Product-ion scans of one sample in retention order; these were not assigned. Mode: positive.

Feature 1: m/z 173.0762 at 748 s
Peak m/z|relative abundance
125.070|0.052
128.135|0.143
130.060|0.513
133.928|0.087
146.097|0.126
151.942|0.109
173.075|1.000

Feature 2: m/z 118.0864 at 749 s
Peak m/z|relative abundance
76.934|0.062
106.951|0.110
118.083|1.000

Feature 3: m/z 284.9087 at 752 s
Peak m/z|relative abundance
116.971|0.278
205.194|0.109
210.883|0.137
233.895|0.169
235.892|0.246
243.888|0.185
261.895|1.000
263.891|0.185
279.903|0.415
281.907|0.238

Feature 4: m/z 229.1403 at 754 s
Peak m/z|relative abundance
145.947|0.050
155.008|0.065
159.970|0.044
163.961|0.037
175.115|0.031
181.970|0.040
184.887|0.133
186.980|0.175
189.117|0.062
229.141|1.000

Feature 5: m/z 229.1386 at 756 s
Peak m/z|relative abundance
90.975|0.041
91.980|0.049
132.077|0.052
184.888|0.136
186.978|0.114
189.114|0.083
197.894|0.039
202.895|0.051
211.131|0.039
229.139|1.000

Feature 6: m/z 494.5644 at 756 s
Peak m/z|relative abundance
171.992|0.039
178.897|0.038
252.867|0.032
266.819|0.035
270.291|0.039
284.812|0.110
447.726|0.036
480.332|0.036
492.265|0.036
494.567|1.000

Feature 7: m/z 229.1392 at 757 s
Peak m/z|relative abundance
119.967|0.065
129.969|0.067
148.086|0.113
183.970|0.105
184.074|0.067
184.892|0.175
189.114|0.094
203.899|0.073
211.121|0.081
229.139|1.000

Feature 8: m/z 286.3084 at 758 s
Peak m/z|relative abundance
80.950|0.272
115.963|0.180
210.883|0.412
228.892|0.184
233.897|0.346
240.879|0.184
261.893|1.000
263.887|0.224
279.900|0.312
286.307|0.228

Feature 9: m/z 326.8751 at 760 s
Peak m/z|relative abundance
90.974|0.138
230.890|0.267
233.899|0.152
243.881|0.221
261.891|0.677
263.889|0.387
264.872|0.152
279.901|1.000
284.812|0.323
286.278|0.147

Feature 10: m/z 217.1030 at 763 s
Peak m/z|relative abundance
112.911|0.064
136.079|0.095
146.071|0.118
151.939|0.105
153.927|0.118
169.950|0.132
173.109|0.059
175.943|0.064
177.961|0.077
217.100|1.000

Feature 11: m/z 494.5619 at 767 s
Peak m/z|relative abundance
90.975|0.059
162.906|0.076
184.889|0.104
190.899|0.045
202.818|0.042
284.810|0.085
308.811|0.043
380.826|0.048
451.076|0.056
494.564|1.000

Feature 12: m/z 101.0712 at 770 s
Peak m/z|relative abundance
89.005|0.037
98.008|0.057
101.072|1.000

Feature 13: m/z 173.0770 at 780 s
Peak m/z|relative abundance
130.061|0.106
131.064|0.099
132.100|0.118
133.073|0.087
173.076|1.000

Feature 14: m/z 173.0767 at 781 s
Peak m/z|relative abundance
131.049|0.050
132.076|0.050
158.099|0.085
173.075|1.000

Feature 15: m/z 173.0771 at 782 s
Peak m/z|relative abundance
78.096|0.039
87.972|0.082
130.059|0.168
131.061|0.097
151.938|0.079
173.077|1.000

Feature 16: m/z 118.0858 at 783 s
Peak m/z|relative abundance
115.024|0.136
118.087|1.000

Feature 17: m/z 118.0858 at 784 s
Peak m/z|relative abundance
117.067|0.070
117.109|0.117
117.951|0.086
118.055|0.160
118.086|1.000

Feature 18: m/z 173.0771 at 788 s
Peak m/z|relative abundance
107.070|0.082
121.075|0.149
130.056|0.118
132.104|0.090
133.931|0.078
151.938|0.078
173.076|1.000

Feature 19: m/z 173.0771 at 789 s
Peak m/z|relative abundance
116.970|0.086
130.057|0.080
133.934|0.083
151.939|0.036
170.936|0.075
173.077|1.000

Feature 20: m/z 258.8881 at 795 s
Peak m/z|relative abundance
82.944|0.218
90.978|1.000
160.109|0.169
173.082|0.098
190.899|0.213
194.010|0.253
212.078|0.111
234.903|0.116
235.881|0.107
257.134|0.107

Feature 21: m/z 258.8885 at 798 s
Peak m/z|relative abundance
90.977|1.000
148.091|0.142
161.085|0.123
175.946|0.178
185.093|0.164
190.903|0.128
193.134|0.110
244.130|0.192
257.130|0.100
257.175|0.498

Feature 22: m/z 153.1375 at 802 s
Peak m/z|relative abundance
123.091|0.084
153.138|1.000

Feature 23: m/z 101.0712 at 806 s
Peak m/z|relative abundance
100.076|0.103
101.072|1.000

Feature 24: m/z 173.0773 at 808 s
Peak m/z|relative abundance
130.064|0.127
131.066|0.079
151.937|0.061
173.077|1.000

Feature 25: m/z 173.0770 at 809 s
Peak m/z|relative abundance
172.035|0.110
172.107|0.096
172.583|0.096
173.077|1.000
173.395|0.051

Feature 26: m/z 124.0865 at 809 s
Peak m/z|relative abundance
119.962|0.012
124.086|1.000

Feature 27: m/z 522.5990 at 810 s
Peak m/z|relative abundance
184.886|0.033
189.054|0.019
190.901|0.022
216.924|0.032
226.946|0.016
268.827|0.016
271.314|0.017
297.177|0.016
435.324|0.019
522.598|1.000

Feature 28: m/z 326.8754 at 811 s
Peak m/z|relative abundance
90.978|1.000
158.960|0.551
192.876|0.136
233.904|0.165
261.886|0.225
262.897|0.136
263.887|0.263
267.969|0.144
279.907|0.242
286.307|0.174

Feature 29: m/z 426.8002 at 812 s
Peak m/z|relative abundance
90.977|1.000
123.120|0.154
168.030|0.112
190.919|0.167
226.953|0.158
257.093|0.117
372.161|0.121
412.803|0.158
425.145|0.133
425.287|0.146

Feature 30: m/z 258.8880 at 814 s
Peak m/z|relative abundance
80.945|0.106
90.977|1.000
118.052|0.102
212.996|0.118
219.164|0.126
238.881|0.130
240.261|0.110
252.903|0.114
257.130|0.244
257.192|0.089

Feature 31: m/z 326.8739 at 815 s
Peak m/z|relative abundance
80.949|0.104
90.978|1.000
122.984|0.144
158.963|0.626
210.880|0.166
233.897|0.133
234.896|0.108
238.880|0.108
261.892|0.381
279.902|0.162

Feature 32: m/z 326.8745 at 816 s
Peak m/z|relative abundance
90.979|1.000
116.971|0.153
135.120|0.125
158.962|0.715
261.894|0.380
263.884|0.163
279.908|0.356
281.892|0.190
284.808|0.163
286.907|0.125

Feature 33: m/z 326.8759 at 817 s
Peak m/z|relative abundance
90.977|1.000
158.962|1.000
190.903|0.228
208.913|0.208
233.899|0.332
258.879|0.162
261.893|0.917
263.891|0.295
279.904|0.286
325.237|0.170

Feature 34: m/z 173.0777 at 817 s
Peak m/z|relative abundance
113.073|0.138
128.105|0.081
130.058|0.325
132.061|0.114
133.927|0.081
173.078|1.000

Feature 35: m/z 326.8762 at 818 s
Peak m/z|relative abundance
90.979|0.931
158.963|1.000
229.105|0.194
230.874|0.217
233.898|0.171
243.881|0.198
261.898|0.834
279.902|0.253
281.900|0.396
284.914|0.258

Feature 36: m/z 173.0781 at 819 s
Peak m/z|relative abundance
90.981|0.078
113.034|0.049
173.078|1.000

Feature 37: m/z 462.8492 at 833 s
Peak m/z|relative abundance
80.949|0.085
90.978|0.505
158.962|0.243
185.886|0.079
192.950|0.108
210.003|0.075
226.952|1.000
237.142|0.079
352.803|0.134
461.333|0.105

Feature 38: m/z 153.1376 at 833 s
Peak m/z|relative abundance
111.055|0.034
112.088|0.064
153.136|1.000

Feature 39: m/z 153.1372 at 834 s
Peak m/z|relative abundance
125.091|0.079
153.138|1.000

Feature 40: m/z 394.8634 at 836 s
Peak m/z|relative abundance
90.977|0.346
146.911|0.137
158.963|0.346
161.023|0.259
162.908|0.146
168.040|0.195
205.021|0.151
226.948|1.000
333.251|0.146
373.193|0.205

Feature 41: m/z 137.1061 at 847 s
Peak m/z|relative abundance
80.950|0.120
137.104|1.000

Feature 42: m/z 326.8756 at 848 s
Peak m/z|relative abundance
90.979|0.751
158.964|1.000
161.024|0.143
188.207|0.139
195.087|0.139
240.020|0.172
261.897|0.275
263.890|0.278
279.900|0.176
325.206|0.150

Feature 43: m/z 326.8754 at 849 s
Peak m/z|relative abundance
90.977|1.000
116.975|0.127
158.964|0.712
159.970|0.181
190.904|0.156
236.914|0.089
263.841|0.102
263.884|0.102
279.909|0.087
302.928|0.144

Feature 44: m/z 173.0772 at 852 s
Peak m/z|relative abundance
114.061|0.095
173.075|1.000

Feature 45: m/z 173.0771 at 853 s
Peak m/z|relative abundance
80.949|0.121
106.944|0.039
116.051|0.062
173.080|1.000

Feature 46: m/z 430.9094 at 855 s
Peak m/z|relative abundance
90.978|0.108
158.961|0.642
182.889|0.108
226.950|1.000
252.875|0.157
264.986|0.127
362.908|0.118
369.086|0.147
382.237|0.162
409.017|0.123

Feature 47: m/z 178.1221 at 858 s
Peak m/z|relative abundance
80.946|0.062
123.063|0.049
136.098|0.119
161.108|0.133
162.130|0.119
178.125|1.000

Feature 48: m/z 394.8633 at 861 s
Peak m/z|relative abundance
90.978|0.428
120.974|0.096
158.961|0.192
170.029|0.096
184.893|0.099
190.080|0.086
202.897|0.073
226.952|1.000
267.055|0.083
328.980|0.080

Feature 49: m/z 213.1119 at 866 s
Peak m/z|relative abundance
130.085|0.083
195.116|0.076
213.112|1.000

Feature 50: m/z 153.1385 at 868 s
Peak m/z|relative abundance
125.107|0.062
153.138|1.000

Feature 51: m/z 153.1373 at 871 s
Peak m/z|relative abundance
110.098|0.045
113.070|0.031
124.087|0.068
153.137|1.000

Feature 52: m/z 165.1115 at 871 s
Peak m/z|relative abundance
80.010|0.089
83.060|0.230
120.079|0.289
122.067|0.089
122.848|0.159
123.099|0.144
124.086|0.600
125.090|0.178
148.087|0.348
165.109|1.000

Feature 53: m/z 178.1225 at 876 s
Peak m/z|relative abundance
91.057|0.091
119.047|0.137
124.051|0.031
135.091|0.040
136.082|0.030
137.076|0.044
138.082|0.024
155.932|0.036
160.116|0.068
178.120|1.000

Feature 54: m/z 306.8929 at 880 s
Peak m/z|relative abundance
90.976|1.000
212.235|0.203
213.246|0.159
228.878|0.109
240.906|0.177
258.891|0.087
261.892|0.101
305.112|0.134
305.151|0.120
305.297|0.424

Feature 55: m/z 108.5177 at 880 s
Peak m/z|relative abundance
74.939|0.293
75.947|0.281
87.003|0.402
88.008|0.354
95.011|0.305
97.011|0.378
98.015|1.000

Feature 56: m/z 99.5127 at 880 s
Peak m/z|relative abundance
84.046|0.039
88.006|0.372
89.002|0.122
90.002|0.070
92.951|0.066
97.010|1.000
98.009|0.178

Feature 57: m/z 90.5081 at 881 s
Peak m/z|relative abundance
79.002|0.072
79.021|0.049
87.007|0.050
88.005|1.000
89.002|0.117

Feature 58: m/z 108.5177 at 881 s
Peak m/z|relative abundance
79.055|0.104
87.005|0.167
89.004|0.146
96.011|0.641
97.011|1.000
97.949|0.094
98.009|0.396
106.018|0.339

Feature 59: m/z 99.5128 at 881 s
Peak m/z|relative abundance
79.004|0.071
80.002|0.031
87.005|0.052
87.082|0.027
88.005|0.337
89.005|0.102
92.949|0.035
93.004|0.050
97.010|1.000
98.008|0.215

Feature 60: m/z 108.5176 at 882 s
Peak m/z|relative abundance
78.001|0.082
87.005|1.000
89.004|0.087
95.013|0.103
96.010|0.863
98.013|0.591
101.012|0.185
104.017|0.100
106.016|0.346
107.017|0.150

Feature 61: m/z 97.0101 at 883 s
Peak m/z|relative abundance
86.006|0.492
87.005|1.000
97.013|0.242

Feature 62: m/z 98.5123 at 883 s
Peak m/z|relative abundance
77.999|0.108
86.008|0.105
87.005|0.917
88.005|0.316
88.049|0.049
89.003|0.077
90.948|0.065
95.012|0.075
96.009|1.000
97.011|0.787

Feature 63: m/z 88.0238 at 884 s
Peak m/z|relative abundance
77.002|0.268
78.002|0.818
83.002|0.300
85.936|0.177
86.008|1.000

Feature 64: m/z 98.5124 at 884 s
Peak m/z|relative abundance
77.001|0.023
78.000|0.065
86.007|0.052
87.005|1.000
89.973|0.029
90.004|0.030
90.950|0.066
95.014|0.089
96.010|0.913
97.011|0.163

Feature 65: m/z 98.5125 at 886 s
Peak m/z|relative abundance
78.000|0.066
86.007|0.161
87.005|1.000
88.005|0.023
90.012|0.022
90.947|0.061
95.012|0.061
96.010|0.703
97.010|0.071

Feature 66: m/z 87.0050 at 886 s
Peak m/z|relative abundance
77.057|0.564
77.999|0.484
82.001|0.516
84.016|0.403
87.005|1.000

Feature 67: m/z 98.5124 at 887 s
Peak m/z|relative abundance
77.999|0.031
82.996|0.023
86.008|0.076
87.005|1.000
88.006|0.047
90.947|0.028
95.013|0.036
96.010|0.926
97.009|0.048

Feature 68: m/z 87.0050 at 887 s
Peak m/z|relative abundance
77.999|0.160
84.018|0.167
87.002|1.000

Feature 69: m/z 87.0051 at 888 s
Peak m/z|relative abundance
74.977|0.384
77.004|0.397
77.998|0.521
84.014|0.904
87.004|1.000

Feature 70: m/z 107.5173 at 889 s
Peak m/z|relative abundance
77.003|0.196
84.016|0.109
86.008|1.000
87.004|0.442
89.950|0.096
90.901|0.093
94.983|0.090
95.012|0.446
95.031|0.090
97.954|0.099

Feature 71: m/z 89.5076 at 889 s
Peak m/z|relative abundance
78.000|0.086
86.007|0.089
87.005|1.000
88.005|0.024

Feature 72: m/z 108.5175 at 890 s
Peak m/z|relative abundance
77.003|0.038
78.000|0.165
86.007|0.100
87.005|1.000
95.013|0.070
96.010|0.711
98.013|0.032
99.014|0.024
99.947|0.054
105.015|0.064

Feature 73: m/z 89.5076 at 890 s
Peak m/z|relative abundance
78.000|0.100
86.007|0.116
87.005|1.000

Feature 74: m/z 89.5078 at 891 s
Peak m/z|relative abundance
78.001|0.109
86.008|0.120
87.005|1.000

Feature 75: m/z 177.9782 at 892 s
Peak m/z|relative abundance
119.049|0.192
131.000|0.431
137.964|0.137
139.978|0.144
149.011|1.000
153.975|0.151
155.973|0.305
159.971|0.185
167.019|0.188
177.977|0.154

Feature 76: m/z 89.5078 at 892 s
Peak m/z|relative abundance
78.000|0.058
86.008|0.083
87.005|1.000

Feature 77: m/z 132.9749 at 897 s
Peak m/z|relative abundance
86.097|1.000
87.100|0.097
90.950|0.074
109.021|0.067
112.011|0.084
113.962|0.470
114.964|0.073
115.963|0.080
121.967|0.086
125.936|0.086

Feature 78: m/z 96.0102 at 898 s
Peak m/z|relative abundance
77.003|0.023
78.000|0.116
82.997|0.028
86.007|0.189
87.005|1.000
90.949|0.058
96.011|0.385

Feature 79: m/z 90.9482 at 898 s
Peak m/z|relative abundance
76.933|0.021
78.001|0.096
80.034|0.028
87.005|1.000
87.040|0.022
89.002|0.046
90.949|0.194

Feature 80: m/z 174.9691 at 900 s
Peak m/z|relative abundance
90.904|0.384
90.948|0.708
113.960|0.282
131.006|0.370
131.932|0.264
135.946|0.222
149.010|1.000
149.937|0.287
149.960|0.329
150.014|0.440

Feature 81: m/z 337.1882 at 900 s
Peak m/z|relative abundance
110.102|0.164
117.974|0.136
161.982|0.146
167.031|0.136
206.885|0.169
236.960|0.174
275.834|0.183
297.959|0.225
335.112|0.141
335.165|1.000

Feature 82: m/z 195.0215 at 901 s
Peak m/z|relative abundance
90.948|0.248
107.048|0.232
132.958|0.219
148.991|0.431
150.969|0.183
155.976|0.637
164.984|1.000
167.975|0.180
173.984|0.618
192.979|0.163

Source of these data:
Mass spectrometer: maXis
Study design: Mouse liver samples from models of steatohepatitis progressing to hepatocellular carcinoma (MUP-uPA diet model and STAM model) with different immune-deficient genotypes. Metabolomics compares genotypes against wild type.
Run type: blank
Title: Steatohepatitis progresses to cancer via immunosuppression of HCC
